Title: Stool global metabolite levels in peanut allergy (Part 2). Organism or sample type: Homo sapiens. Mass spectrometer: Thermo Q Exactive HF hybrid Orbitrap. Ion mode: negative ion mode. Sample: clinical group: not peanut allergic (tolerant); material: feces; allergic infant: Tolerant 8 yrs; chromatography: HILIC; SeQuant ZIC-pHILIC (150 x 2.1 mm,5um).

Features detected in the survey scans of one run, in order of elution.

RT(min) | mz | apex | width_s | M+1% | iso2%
10.24 | 279.0721 | 4.5e4 | 57 | - | -
10.27 | 167.0127 | 2.5e5 | 36 | - | -
10.27 | 216.0875 | 1.8e5 | 17 | 8 | -
10.27 | 95.9791 | 5.8e4 | 33 | - | -
10.27 | 301.1518 | 4.7e4 | 16 | - | -
10.29 | 197.8076 | 2.5e5 | 10 | - | -
10.29 | 195.8105 | 1.5e5 | 11 | - | -
10.29 | 163.0396 | 1.4e5 | 15 | 19 | -
10.29 | 242.0668 | 1.3e5 | 16 | - | -
10.29 | 122.0716 | 1.2e5 | 12 | - | -
10.29 | 199.8045 | 1.1e5 | 10 | - | -
10.29 | 114.0552 | 5.7e4 | 16 | - | -
10.29 | 269.1256 | 3.8e4 | 13 | - | -
10.29 | 111.0191 | 3.8e4 | 10 | - | -
10.29 | 187.0505 | 3.8e4 | 24 | - | -
10.31 | 229.0715 | 2.4e5 | 16 | 8 | -
10.31 | 131.0343 | 5.8e4 | 11 | - | -
10.31 | 96.9860 | 5.5e4 | 10 | - | -
10.35 | 313.1407 | 2.0e5 | 16 | - | -
10.35 | 123.0444 | 1.2e5 | 12 | - | -
10.35 | 245.0431 | 7.8e4 | 18 | - | -
10.35 | 169.0501 | 5.4e4 | 18 | - | -
10.35 | 270.0983 | 5.3e4 | 20 | - | -
10.35 | 234.0617 | 5.2e4 | 26 | - | -
10.35 | 128.0347 | 4.0e4 | 18 | - | -
10.35 | 204.0872 | 3.6e4 | 19 | - | -
10.35 | 89.0384 | 3.5e4 | 30 | - | -
10.38 | 193.0502 | 8.3e4 | 14 | - | -
10.38 | 137.0238 | 7.2e4 | 18 | - | -
10.38 | 167.0344 | 6.2e4 | 16 | - | -
10.38 | 128.0710 | 6.1e4 | 13 | - | -
10.38 | 289.1227 | 5.1e4 | 15 | - | -
10.38 | 310.1521 | 5.0e4 | 12 | - | -
10.38 | 149.0601 | 4.8e4 | 30 | - | -
10.38 | 103.9980 | 3.7e4 | 32 | - | -
10.40 | 245.1142 | 1.6e5 | 20 | 9 | -
10.40 | 113.0235 | 4.0e4 | 11 | - | -
10.40 | 155.0343 | 3.7e4 | 15 | - | -
10.42 | 261.1458 | 4.3e4 | 14 | - | -
10.42 | 92.0205 | 4.1e4 | 42 | - | -
10.42 | 91.0388 | 3.8e4 | 20 | - | -
10.44 | 204.0331 | 1.1e5 | 15 | - | -
10.44 | 232.0824 | 9.4e4 | 63 | - | -
10.44 | 175.0719 | 4.6e4 | 15 | - | -
10.44 | 202.0827 | 4.2e4 | 26 | - | -
10.44 | 396.0968 | 4.1e4 | 29 | - | -
10.44 | 330.0806 | 4.0e4 | 14 | - | -
10.44 | 152.0347 | 3.6e4 | 19 | - | -
10.44 | 200.1048 | 3.5e4 | 27 | - | -
10.47 | 209.0452 | 1.2e5 | 15 | - | -
10.47 | 94.9627 | 4.1e4 | 20 | - | -
10.47 | 206.9964 | 4.1e4 | 22 | - | -
10.49 | 123.9013 | 1.2e5 | 18 | - | -
10.49 | 190.0176 | 5.8e4 | 14 | - | -
10.49 | 305.1353 | 4.1e4 | 13 | - | -
10.49 | 111.0191 | 4.0e4 | 10 | - | -
10.49 | 125.8995 | 3.5e4 | 30 | - | -
10.52 | 340.1512 | 9.5e4 | 19 | - | -
10.54 | 181.0714 | 2.2e5 | 15 | 6 | -
10.54 | 115.0028 | 2.2e5 | 17 | - | -
10.54 | 153.0188 | 5.6e4 | 15 | - | -
10.57 | 115.0756 | 1.0e5 | 66 | - | -
10.57 | 114.0552 | 6.2e4 | 11 | - | -
10.57 | 226.0719 | 5.9e4 | 21 | - | -
10.57 | 183.0295 | 3.9e4 | 34 | - | -
10.57 | 318.1305 | 3.6e4 | 27 | - | -
10.59 | 208.0612 | 5.3e4 | 18 | - | -
10.59 | 272.0623 | 5.0e4 | 23 | - | -
10.59 | 187.0500 | 4.6e4 | 39 | - | -
10.59 | 113.0235 | 4.6e4 | 8 | - | -
10.59 | 357.1917 | 4.3e4 | 20 | - | -
10.59 | 119.0342 | 3.9e4 | 19 | - | -
10.59 | 256.0938 | 3.5e4 | 25 | - | -
10.61 | 123.9013 | 7.6e4 | 23 | - | -
10.61 | 128.0346 | 3.5e4 | 10 | - | -
10.63 | 201.1240 | 2.1e5 | 15 | - | -
10.63 | 203.1035 | 1.3e5 | 15 | - | -
10.63 | 121.0287 | 1.0e5 | 58 | - | -
10.63 | 233.1027 | 7.8e4 | 18 | - | -
10.63 | 79.0283 | 4.7e4 | 14 | - | -
10.63 | 337.0776 | 4.7e4 | 31 | - | -
10.63 | 174.0402 | 3.9e4 | 16 | - | -
10.65 | 281.0878 | 1.0e5 | 85 | - | -
10.65 | 101.0234 | 9.1e4 | 41 | - | -
10.65 | 128.0710 | 5.5e4 | 18 | - | -
10.65 | 268.0825 | 4.3e4 | 24 | - | -
10.65 | 239.1147 | 4.1e4 | 13 | - | -
10.65 | 98.0237 | 3.5e4 | 35 | - | -
10.68 | 257.1143 | 1.1e5 | 15 | 12 | -
10.68 | 186.0516 | 7.1e4 | 13 | - | -
10.68 | 234.0440 | 4.7e4 | 45 | - | -
10.68 | 115.0392 | 4.5e4 | 34 | - | -
10.68 | 91.0389 | 4.3e4 | 15 | - | -
10.70 | 121.0287 | 1.1e5 | 15 | - | -
10.70 | 176.0560 | 6.9e4 | 28 | - | -
10.70 | 166.9569 | 4.3e4 | 72 | - | -
10.70 | 111.0191 | 4.1e4 | 24 | - | -
10.72 | 194.0818 | 1.1e5 | 14 | - | -
10.72 | 94.0288 | 1.1e5 | 15 | - | -
10.72 | 160.0611 | 9.9e4 | 19 | - | -
10.72 | 413.1300 | 5.9e4 | 24 | - | -
10.72 | 90.0266 | 4.0e4 | 107 | - | -
10.72 | 135.0444 | 3.9e4 | 20 | - | -
10.74 | 158.0453 | 8.7e4 | 13 | - | -
10.74 | 272.0778 | 8.5e4 | 21 | 14 | -
10.74 | 203.0921 | 4.3e4 | 30 | - | -
10.74 | 248.1137 | 3.6e4 | 20 | - | -
10.74 | 301.1039 | 3.5e4 | 24 | - | -
10.76 | 87.0078 | 5.0e4 | 8 | - | -
10.76 | 103.9980 | 4.1e4 | 30 | - | -
10.76 | 93.0003 | 3.5e4 | 60 | - | -
10.80 | 284.1055 | 2.0e5 | 18 | - | -
10.80 | 343.0605 | 1.8e5 | 16 | 17 | -
10.80 | 307.0672 | 9.4e4 | 28 | - | -
10.80 | 220.0824 | 8.7e4 | 20 | - | -
10.80 | 222.0980 | 8.3e4 | 15 | - | -
10.80 | 299.0344 | 6.7e4 | 16 | - | -
10.80 | 231.0984 | 6.3e4 | 22 | - | -
10.80 | 146.0453 | 5.8e4 | 12 | - | -
10.80 | 230.0126 | 4.9e4 | 24 | - | -
10.80 | 155.0093 | 4.3e4 | 13 | - | -
10.80 | 102.0549 | 3.9e4 | 20 | - | -
10.82 | 275.1250 | 1.9e5 | 19 | 11 | -
10.82 | 189.0764 | 1.9e5 | 15 | - | -
10.82 | 237.0614 | 1.7e5 | 48 | - | -
10.82 | 142.0521 | 1.0e5 | 16 | - | -
10.82 | 290.0343 | 5.4e4 | 26 | - | -
10.82 | 134.9605 | 4.7e4 | 45 | - | -
10.82 | 219.0871 | 4.1e4 | 17 | - | -
10.82 | 286.1167 | 4.0e4 | 18 | - | -
10.84 | 224.0560 | 2.0e5 | 19 | - | -
10.84 | 351.0853 | 3.7e4 | 16 | - | -
10.87 | 144.0660 | 1.6e5 | 15 | - | -
10.87 | 245.0665 | 1.1e5 | 57 | 15 | -
10.87 | 164.0474 | 7.4e4 | 15 | 29 | -
10.87 | 87.0076 | 6.6e4 | 45 | - | -
10.87 | 239.0771 | 4.2e4 | 10 | - | -
10.89 | 285.1133 | 2.1e5 | 18 | - | -
10.89 | 153.0187 | 1.9e5 | 12 | - | -
10.89 | 262.0931 | 7.9e4 | 39 | 16 | -
10.89 | 95.9791 | 7.7e4 | 36 | - | -
10.89 | 242.1144 | 6.1e4 | 15 | - | -
10.89 | 126.5288 | 5.6e4 | 14 | - | -
10.89 | 128.0709 | 4.9e4 | 23 | - | -
10.89 | 339.0930 | 3.7e4 | 64 | - | -
10.89 | 124.0393 | 3.6e4 | 10 | - | -
10.89 | 91.0389 | 3.5e4 | 8 | - | -
10.89 | 298.1146 | 3.5e4 | 16 | - | -
10.92 | 123.0606 | 2.2e5 | 13 | - | -
10.92 | 305.0879 | 1.2e5 | 28 | - | -
10.92 | 213.0401 | 9.4e4 | 29 | 14 | -
10.92 | 191.0193 | 4.1e4 | 16 | - | -
10.92 | 244.1662 | 3.8e4 | 18 | - | -
10.94 | 99.0442 | 1.6e5 | 15 | - | -
10.94 | 262.0390 | 1.3e5 | 44 | - | -
10.94 | 199.0607 | 1.2e5 | 21 | - | -
10.94 | 295.0606 | 8.5e4 | 23 | - | -
10.94 | 159.0657 | 7.4e4 | 9 | - | -
10.94 | 196.0611 | 5.1e4 | 18 | - | -
10.97 | 243.0985 | 1.3e5 | 16 | 10 | -
10.97 | 130.0502 | 5.7e4 | 7 | - | -
10.97 | 346.0555 | 4.9e4 | 14 | - | -
10.97 | 168.0522 | 4.8e4 | 20 | - | -
10.97 | 96.9763 | 4.1e4 | 12 | - | -
10.97 | 187.0360 | 3.6e4 | 15 | - | -
10.99 | 149.0602 | 5.3e4 | 36 | - | -
11.02 | 129.0550 | 6.4e4 | 68 | - | -
11.02 | 187.0356 | 3.5e4 | 14 | - | -
11.04 | 185.0451 | 1.8e5 | 21 | - | -
11.04 | 247.1299 | 1.7e5 | 15 | - | -
11.04 | 189.0624 | 8.1e4 | 14 | - | -
11.06 | 194.0454 | 2.1e5 | 17 | - | -
11.06 | 134.9604 | 5.4e4 | 17 | - | -
11.06 | 165.0581 | 4.4e4 | 8 | - | -
11.06 | 198.0516 | 3.5e4 | 17 | - | -
11.08 | 300.0392 | 5.6e4 | 18 | - | -
11.08 | 96.9763 | 5.1e4 | 5 | - | -
11.08 | 128.0710 | 4.4e4 | 24 | - | -
11.08 | 202.0830 | 3.5e4 | 14 | - | -
11.10 | 229.0827 | 1.8e5 | 20 | 11 | -
11.10 | 91.0389 | 4.7e4 | 17 | - | -
11.10 | 114.0552 | 4.6e4 | 12 | - | -
11.10 | 156.9426 | 4.3e4 | 64 | - | -
11.10 | 318.0955 | 3.8e4 | 12 | - | -
11.10 | 341.1351 | 3.8e4 | 18 | - | -
11.10 | 225.0611 | 3.8e4 | 23 | - | -
11.10 | 157.0613 | 3.7e4 | 14 | - | -
11.13 | 662.1020 | 4.3e4 | 16 | - | -
11.13 | 123.9013 | 4.1e4 | 11 | - | -
11.13 | 182.0452 | 3.6e4 | 22 | - | -
11.13 | 143.0709 | 3.6e4 | 14 | - | -
11.15 | 218.0667 | 1.6e5 | 57 | - | -
11.15 | 286.0568 | 1.3e5 | 17 | 16 | -
11.15 | 165.0553 | 3.6e4 | 27 | - | -
11.17 | 212.0560 | 1.1e5 | 26 | - | -
11.17 | 269.1143 | 9.5e4 | 14 | - | -
11.17 | 248.0774 | 8.1e4 | 22 | - | -
11.17 | 244.0824 | 7.9e4 | 18 | - | -
11.17 | 242.0127 | 4.9e4 | 19 | - | -
11.17 | 114.0552 | 4.3e4 | 15 | - | -
11.17 | 367.0816 | 3.9e4 | 35 | - | -
11.17 | 207.0330 | 3.8e4 | 18 | - | -
11.19 | 171.0294 | 2.0e5 | 16 | - | -
11.19 | 92.0464 | 9.9e4 | 11 | - | -
11.19 | 233.0121 | 7.4e4 | 13 | - | -
11.19 | 111.0191 | 4.2e4 | 30 | - | -
11.19 | 314.0883 | 3.7e4 | 24 | - | -
11.22 | 113.0235 | 9.2e4 | 45 | - | -
11.22 | 153.0187 | 4.6e4 | 7 | - | -
11.22 | 177.0223 | 4.5e4 | 20 | - | -
11.24 | 242.0516 | 1.6e5 | 17 | - | -
11.24 | 260.0775 | 9.8e4 | 28 | - | -
11.24 | 227.1146 | 9.0e4 | 16 | - | -
11.24 | 274.1297 | 7.6e4 | 20 | 9 | -
11.24 | 264.1088 | 7.5e4 | 32 | - | -
11.24 | 237.1241 | 6.6e4 | 20 | - | -
11.24 | 96.9764 | 5.5e4 | 12 | - | -
11.24 | 119.0342 | 4.7e4 | 17 | - | -
11.24 | 149.0600 | 4.7e4 | 25 | - | -
11.24 | 221.0774 | 3.5e4 | 33 | - | -
11.26 | 323.0619 | 1.1e5 | 22 | - | -
11.26 | 115.0391 | 1.0e5 | 18 | - | -
11.26 | 101.0234 | 1.0e5 | 49 | - | -
11.26 | 137.0237 | 7.0e4 | 42 | - | -
11.28 | 143.0344 | 9.0e4 | 39 | - | -
11.28 | 211.0356 | 5.7e4 | 11 | - | -
11.28 | 258.0697 | 5.4e4 | 15 | - | -
11.28 | 102.0551 | 4.5e4 | 6 | - | -
11.30 | 257.1255 | 1.3e5 | 19 | - | -
11.30 | 157.0500 | 9.1e4 | 28 | - | -
11.30 | 284.1138 | 8.6e4 | 38 | - | -
11.30 | 248.0234 | 7.3e4 | 19 | - | -
11.30 | 134.9604 | 7.3e4 | 34 | - | -
11.30 | 139.0393 | 5.5e4 | 14 | - | -
11.30 | 206.0664 | 5.5e4 | 26 | - | -
11.33 | 111.0078 | 4.9e4 | 18 | - | -
11.33 | 169.0499 | 4.7e4 | 29 | - | -
11.33 | 123.9012 | 4.4e4 | 14 | - | -
11.33 | 210.0375 | 4.0e4 | 12 | - | -
11.33 | 181.0137 | 4.0e4 | 18 | - | -
11.35 | 188.0104 | 1.3e5 | 17 | - | -
11.35 | 215.0668 | 8.0e4 | 37 | - | -
11.35 | 145.0189 | 7.3e4 | 17 | - | -
11.35 | 145.0818 | 7.0e4 | 15 | - | -
11.35 | 85.0284 | 5.1e4 | 15 | - | -
11.35 | 232.0281 | 5.1e4 | 28 | - | -
11.35 | 190.0175 | 4.4e4 | 25 | - | -
11.35 | 89.0085 | 3.9e4 | 12 | - | -
11.38 | 233.1027 | 8.9e4 | 16 | - | -
11.38 | 288.0724 | 8.8e4 | 19 | 11 | -
11.38 | 183.0295 | 7.8e4 | 23 | - | -
11.38 | 103.9980 | 4.5e4 | 37 | - | -
11.40 | 72.0205 | 2.3e5 | 14 | - | -
11.40 | 210.0406 | 1.8e5 | 21 | - | -
11.40 | 189.0399 | 1.6e5 | 35 | - | -
11.40 | 115.0754 | 9.9e4 | 16 | - | -
11.40 | 162.0482 | 5.2e4 | 15 | - | -
11.40 | 197.0449 | 4.3e4 | 16 | - | -
11.40 | 91.0387 | 4.1e4 | 19 | - | -
11.40 | 111.0079 | 4.1e4 | 17 | - | -
11.40 | 189.0529 | 4.0e4 | 16 | - | -
11.40 | 119.0341 | 4.0e4 | 7 | - | -
11.40 | 377.1199 | 3.6e4 | 15 | - | -
11.42 | 241.0351 | 1.4e5 | 16 | 16 | -
11.42 | 124.0066 | 1.1e5 | 10 | - | -
11.42 | 170.0452 | 7.0e4 | 17 | - | -
11.42 | 226.0353 | 5.7e4 | 25 | - | -
11.42 | 93.5235 | 4.2e4 | 15 | - | -
11.42 | 344.0057 | 4.2e4 | 15 | - | -
11.42 | 111.0191 | 3.7e4 | 13 | - | -
11.45 | 195.0505 | 2.2e5 | 39 | - | -
11.45 | 175.0243 | 2.1e5 | 16 | - | -
11.45 | 118.0502 | 8.8e4 | 14 | - | -
11.45 | 204.0873 | 7.9e4 | 15 | - | -
11.45 | 288.1200 | 7.0e4 | 24 | - | -
11.45 | 156.9425 | 6.2e4 | 19 | - | -
11.45 | 128.0709 | 5.0e4 | 13 | - | -
11.45 | 281.2488 | 4.2e4 | 13 | - | -
11.45 | 151.0395 | 3.8e4 | 72 | - | -
11.45 | 132.0295 | 3.6e4 | 13 | - | -
11.45 | 339.0931 | 3.6e4 | 20 | - | -
11.45 | 251.0670 | 3.6e4 | 13 | - | -
11.47 | 157.1228 | 1.6e5 | 51 | - | -
11.47 | 121.0287 | 1.3e5 | 25 | - | -
11.47 | 247.0821 | 1.2e5 | 41 | - | -
11.47 | 118.0502 | 9.4e4 | 24 | - | -
11.47 | 171.1385 | 7.7e4 | 119 | - | -
11.47 | 155.0344 | 6.1e4 | 28 | - | -
11.47 | 209.0451 | 5.4e4 | 19 | - | -
11.47 | 89.5103 | 5.2e4 | 15 | - | -
11.47 | 232.0460 | 5.0e4 | 17 | - | -
11.47 | 166.9569 | 4.8e4 | 21 | - | -
11.47 | 250.0931 | 4.6e4 | 34 | - | -
11.47 | 165.0401 | 4.1e4 | 24 | - | -
11.47 | 195.0295 | 3.5e4 | 25 | - | -
11.47 | 159.0656 | 3.5e4 | 38 | - | -
11.49 | 136.0396 | 1.8e5 | 15 | 10 | -
11.49 | 188.1031 | 1.5e5 | 19 | - | -
11.49 | 224.0560 | 1.5e5 | 14 | - | -
11.49 | 309.0828 | 1.1e5 | 38 | - | -
11.49 | 231.0983 | 8.1e4 | 16 | - | -
11.49 | 94.9632 | 4.7e4 | 20 | - | -
11.49 | 355.0880 | 4.6e4 | 24 | - | -
11.49 | 156.0659 | 4.1e4 | 26 | - | -
11.49 | 93.0180 | 4.0e4 | 8 | - | -
11.51 | 164.0711 | 6.0e4 | 21 | - | -
11.53 | 287.1499 | 1.1e5 | 13 | 20 | -
11.53 | 129.0549 | 6.4e4 | 10 | - | -
11.53 | 90.0267 | 5.0e4 | 111 | - | -
11.53 | 89.0387 | 4.0e4 | 27 | - | -
11.55 | 264.0547 | 4.6e4 | 20 | - | -
11.57 | 156.9425 | 4.0e4 | 9 | - | -
11.59 | 231.0871 | 1.3e5 | 14 | - | -
11.59 | 94.9626 | 8.5e4 | 25 | - | -
11.59 | 254.0670 | 6.9e4 | 20 | - | -
11.59 | 143.0707 | 5.2e4 | 22 | - | -
11.59 | 255.0509 | 5.0e4 | 58 | - | -
11.59 | 94.0288 | 4.3e4 | 23 | - | -
11.59 | 105.9350 | 3.5e4 | 19 | - | -
11.62 | 216.0510 | 2.1e5 | 24 | 10 | -
11.62 | 95.9791 | 1.6e5 | 25 | - | -
11.62 | 201.0401 | 1.5e5 | 20 | - | -
11.62 | 321.1300 | 7.8e4 | 13 | - | -
11.62 | 124.0393 | 6.9e4 | 5 | - | -
11.62 | 96.9751 | 5.9e4 | 25 | - | -
11.62 | 187.0357 | 5.0e4 | 17 | - | -
11.62 | 188.9859 | 3.7e4 | 14 | - | -
11.64 | 96.9764 | 1.2e5 | 25 | - | -
11.64 | 303.0720 | 1.2e5 | 16 | - | -
11.64 | 199.0244 | 1.0e5 | 36 | - | -
11.64 | 270.0619 | 8.5e4 | 18 | - | -
11.64 | 94.9960 | 8.4e4 | 26 | - | -
11.64 | 92.0206 | 7.3e4 | 28 | - | -
11.64 | 383.0440 | 5.8e4 | 16 | - | -
11.64 | 232.0464 | 4.3e4 | 12 | - | -
11.64 | 329.0877 | 3.7e4 | 11 | - | -
11.66 | 94.0289 | 3.7e4 | 18 | - | -
11.66 | 151.0395 | 3.7e4 | 11 | - | -
11.68 | 259.0823 | 1.3e5 | 27 | - | -
11.68 | 76.9689 | 1.1e5 | 22 | - | -
11.68 | 299.1359 | 8.3e4 | 18 | - | -
11.68 | 113.0233 | 8.1e4 | 15 | - | -
11.68 | 188.9620 | 7.7e4 | 13 | - | -
11.68 | 320.0107 | 6.0e4 | 8 | - | -
11.68 | 240.1198 | 6.0e4 | 16 | - | -
11.68 | 110.9636 | 5.5e4 | 17 | - | -
11.68 | 103.9979 | 4.7e4 | 7 | - | -
11.68 | 327.0931 | 4.4e4 | 7 | - | -
11.68 | 356.0383 | 4.2e4 | 5 | - | -
11.68 | 177.0833 | 3.8e4 | 9 | - | -
11.71 | 244.0459 | 1.9e5 | 14 | 7 | -
11.71 | 331.1622 | 1.5e5 | 13 | - | -
11.71 | 229.0351 | 1.3e5 | 23 | - | -
11.71 | 274.1044 | 9.6e4 | 38 | - | -
11.71 | 235.1701 | 5.9e4 | 37 | - | -
11.71 | 245.0778 | 5.5e4 | 13 | - | -
11.71 | 387.1046 | 3.8e4 | 8 | - | -
11.71 | 483.1351 | 3.7e4 | 10 | - | -
11.73 | 315.0810 | 2.5e5 | 13 | 8 | -
11.73 | 233.0663 | 1.9e5 | 79 | - | -
11.73 | 231.0507 | 1.6e5 | 49 | - | -
11.73 | 124.0395 | 1.4e5 | 13 | - | -
11.73 | 228.0510 | 1.3e5 | 27 | - | -
11.73 | 273.0552 | 1.2e5 | 15 | - | -
11.73 | 147.0422 | 1.1e5 | 13 | - | -
11.73 | 293.0988 | 9.3e4 | 9 | - | -
11.73 | 225.0513 | 9.0e4 | 12 | - | -
11.73 | 280.0203 | 8.4e4 | 13 | - | -
11.73 | 278.0338 | 7.5e4 | 11 | - | -
11.73 | 196.0613 | 6.0e4 | 13 | - | -
11.73 | 295.0670 | 5.9e4 | 10 | - | -
11.73 | 117.0184 | 5.7e4 | 26 | - | -
11.73 | 458.1516 | 5.6e4 | 11 | - | -
11.73 | 275.0772 | 5.5e4 | 25 | - | -
11.73 | 223.0277 | 4.7e4 | 13 | - | -
11.73 | 174.9854 | 4.2e4 | 74 | - | -
11.73 | 577.1355 | 4.0e4 | 7 | - | -
11.73 | 258.0078 | 4.0e4 | 17 | - | -
11.73 | 300.0721 | 3.9e4 | 6 | - | -
11.73 | 174.0878 | 3.8e4 | 11 | - | -
11.73 | 171.0657 | 3.7e4 | 8 | - | -
11.76 | 131.0607 | 1.9e5 | 17 | - | -
11.76 | 198.0404 | 1.6e5 | 13 | - | -
11.76 | 278.0880 | 1.0e5 | 24 | - | -
11.76 | 111.0051 | 9.2e4 | 16 | - | -
11.76 | 273.0615 | 8.7e4 | 18 | - | -
11.76 | 171.0404 | 7.0e4 | 13 | - | -
11.76 | 246.0616 | 6.3e4 | 66 | - | -
11.76 | 307.0669 | 6.1e4 | 16 | - | -
11.76 | 240.1177 | 5.3e4 | 13 | - | -
11.76 | 173.0926 | 5.0e4 | 13 | - | -
11.76 | 123.9011 | 4.9e4 | 7 | - | -
11.76 | 271.0574 | 4.1e4 | 16 | - | -
11.76 | 222.9773 | 4.0e4 | 9 | - | -
11.78 | 217.0713 | 2.1e5 | 28 | - | -
11.78 | 220.1784 | 1.5e5 | 30 | - | -
11.78 | 234.0616 | 1.2e5 | 33 | - | -
11.78 | 149.0601 | 6.8e4 | 42 | - | -
11.78 | 91.0389 | 6.6e4 | 29 | - | -
11.78 | 98.0236 | 4.9e4 | 13 | - | -
